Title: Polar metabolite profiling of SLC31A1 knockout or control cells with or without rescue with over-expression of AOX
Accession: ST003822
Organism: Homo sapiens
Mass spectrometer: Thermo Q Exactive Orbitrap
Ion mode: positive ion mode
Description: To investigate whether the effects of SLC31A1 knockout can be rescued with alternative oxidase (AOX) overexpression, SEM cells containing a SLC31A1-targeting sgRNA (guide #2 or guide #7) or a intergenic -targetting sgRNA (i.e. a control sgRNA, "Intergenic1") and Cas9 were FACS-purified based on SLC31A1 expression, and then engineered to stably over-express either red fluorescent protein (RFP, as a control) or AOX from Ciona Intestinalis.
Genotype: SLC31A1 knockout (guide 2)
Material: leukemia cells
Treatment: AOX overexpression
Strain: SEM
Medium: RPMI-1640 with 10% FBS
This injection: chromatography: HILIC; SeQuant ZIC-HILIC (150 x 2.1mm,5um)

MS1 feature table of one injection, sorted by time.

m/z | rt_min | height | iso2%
482.149 | 9.38 | 5.0e4 | -
101.016 | 9.38 | 4.8e4 | -
537.041 | 9.40 | 2.4e5 | -
238.045 | 9.40 | 2.4e5 | -
295.112 | 9.40 | 2.3e5 | -
130.056 | 9.40 | 2.1e5 | -
475.047 | 9.40 | 1.9e5 | -
153.071 | 9.40 | 1.3e5 | -
96.044 | 9.40 | 1.2e5 | -
371.040 | 9.40 | 1.0e5 | -
245.113 | 9.40 | 7.3e4 | -
161.165 | 9.40 | 6.2e4 | -
208.060 | 9.40 | 5.8e4 | -
100.039 | 9.40 | 4.5e4 | -
438.094 | 9.43 | 1.7e5 | -
177.090 | 9.43 | 1.2e5 | -
436.107 | 9.43 | 1.1e5 | -
266.115 | 9.43 | 8.3e4 | -
130.065 | 9.43 | 6.7e4 | -
242.066 | 9.43 | 5.0e4 | -
98.984 | 9.45 | 2.7e5 | -
455.121 | 9.45 | 1.5e5 | -
198.053 | 9.45 | 1.2e5 | -
399.128 | 9.48 | 3.5e5 | -
538.135 | 9.48 | 1.5e5 | -
642.136 | 9.48 | 1.4e5 | -
122.071 | 9.48 | 8.5e4 | -
80.973 | 9.50 | 2.5e5 | -
516.152 | 9.50 | 2.3e5 | -
395.159 | 9.50 | 1.6e5 | -
157.133 | 9.50 | 8.5e4 | -
425.043 | 9.50 | 7.8e4 | -
389.120 | 9.53 | 3.1e5 | -
321.053 | 9.53 | 1.5e5 | -
550.206 | 9.53 | 1.5e5 | -
90.091 | 9.53 | 1.5e5 | -
166.062 | 9.53 | 1.5e5 | -
871.192 | 9.55 | 3.4e5 | -
263.049 | 9.55 | 2.2e5 | -
340.027 | 9.55 | 1.1e5 | -
80.973 | 9.58 | 2.3e5 | -
321.044 | 9.58 | 1.7e5 | -
353.123 | 9.58 | 1.4e5 | -
369.117 | 9.58 | 1.3e5 | -
230.140 | 9.58 | 1.2e5 | -
478.083 | 9.58 | 9.7e4 | -
139.123 | 9.60 | 3.5e5 | -
71.073 | 9.60 | 2.9e5 | -
76.458 | 9.60 | 1.9e5 | -
306.074 | 9.60 | 1.5e5 | -
330.064 | 9.60 | 9.3e4 | -
126.003 | 9.60 | 8.9e4 | -
263.054 | 9.62 | 3.2e5 | -
264.047 | 9.62 | 2.7e5 | -
463.088 | 9.62 | 2.7e5 | -
184.053 | 9.62 | 2.5e5 | -
178.123 | 9.62 | 1.5e5 | -
345.104 | 9.62 | 1.3e5 | -
251.185 | 9.62 | 1.2e5 | -
76.457 | 9.62 | 9.6e4 | -
264.054 | 9.62 | 9.2e4 | -
126.266 | 9.62 | 5.7e4 | -
113.107 | 9.65 | 2.7e5 | -
298.096 | 9.65 | 1.4e5 | -
272.999 | 9.65 | 1.1e5 | -
296.131 | 9.65 | 8.2e4 | -
166.097 | 9.65 | 7.1e4 | -
155.045 | 9.67 | 1.2e5 | -
177.039 | 9.67 | 1.1e5 | -
253.104 | 9.67 | 9.9e4 | -
136.061 | 9.70 | 2.9e5 | -
378.067 | 9.70 | 2.3e5 | -
364.072 | 9.70 | 9.7e4 | -
412.107 | 9.70 | 7.4e4 | -
70.065 | 9.70 | 5.2e4 | -
195.003 | 9.72 | 1.8e5 | -
174.076 | 9.72 | 1.2e5 | -
558.164 | 9.75 | 1.6e5 | -
269.099 | 9.75 | 1.0e5 | -
339.069 | 9.75 | 9.0e4 | -
280.136 | 9.75 | 7.6e4 | -
149.071 | 9.75 | 6.4e4 | -
452.102 | 9.75 | 5.1e4 | -
140.011 | 9.77 | 2.1e5 | -
356.086 | 9.77 | 2.0e5 | -
184.094 | 9.77 | 1.9e5 | -
331.065 | 9.77 | 1.7e5 | -
115.123 | 9.77 | 8.4e4 | -
97.027 | 9.77 | 7.6e4 | -
250.988 | 9.77 | 6.1e4 | -
114.091 | 9.80 | 3.0e5 | -
932.095 | 9.80 | 2.3e5 | -
247.092 | 9.80 | 1.8e5 | -
214.071 | 9.80 | 1.5e5 | -
600.049 | 9.80 | 1.3e5 | -
633.080 | 9.80 | 1.3e5 | -
357.081 | 9.80 | 1.2e5 | -
473.132 | 9.80 | 1.0e5 | -
622.028 | 9.80 | 1.0e5 | -
238.092 | 9.80 | 9.5e4 | -
